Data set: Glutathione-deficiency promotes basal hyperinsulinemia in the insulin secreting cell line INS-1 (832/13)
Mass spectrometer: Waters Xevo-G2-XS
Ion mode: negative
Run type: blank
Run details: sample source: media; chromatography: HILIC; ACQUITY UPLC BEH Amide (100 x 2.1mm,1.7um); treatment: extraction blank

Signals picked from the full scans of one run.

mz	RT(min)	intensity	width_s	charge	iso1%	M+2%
134.045	0.54	1.0e4	2	-	-	-
491.250	0.54	9.8e3	4	-	-	-
381.232	0.54	9.2e3	6	-	-	-
413.198	0.54	8.5e3	2	-	-	-
108.019	0.54	8.3e3	1	-	-	-
418.129	0.54	6.3e3	7	-	-	-
350.307	0.54	5.9e3	1	-	-	-
384.123	0.54	4.9e3	4	-	-	-
479.224	0.54	4.2e3	5	-	-	-
269.249	0.55	4.8e4	4	-	-	-
625.419	0.55	2.8e4	2	-	-	-
207.011	0.55	2.7e4	2	-	-	-
323.219	0.55	2.5e4	2	-	-	-
367.357	0.55	2.4e4	3	-	-	-
282.075	0.55	2.1e4	4	-	-	-
701.500	0.55	1.8e4	2	-	-	-
258.240	0.55	1.3e4	2	-	-	-
661.385	0.55	1.2e4	2	1	42	-
477.287	0.55	1.1e4	4	-	-	-
533.457	0.55	8.8e3	2	-	-	-
553.400	0.55	8.7e3	2	-	-	-
392.183	0.55	8.4e3	3	-	-	-
401.231	0.55	8.2e3	3	-	-	-
787.414	0.55	7.4e3	2	-	-	-
345.278	0.55	7.2e3	1	-	-	-
307.265	0.55	6.9e3	1	-	-	-
385.258	0.55	6.1e3	2	-	-	-
171.102	0.55	5.2e3	2	-	-	-
382.116	0.55	4.5e3	3	-	-	-
346.275	0.55	4.3e3	2	-	-	-
453.214	0.55	4.2e3	3	-	-	-
523.283	0.55	4.2e3	5	-	-	-
507.276	0.55	4.0e3	2	-	-	-
546.247	0.55	3.9e3	4	-	-	-
211.097	0.55	4.8e4	2	-	-	-
237.090	0.55	4.6e4	3	1	15	-
241.216	0.55	4.2e4	4	1	17	-
325.313	0.55	2.5e4	2	1	26	-
366.170	0.55	2.4e4	1	-	-	-
449.256	0.55	1.9e4	3	1	33	-
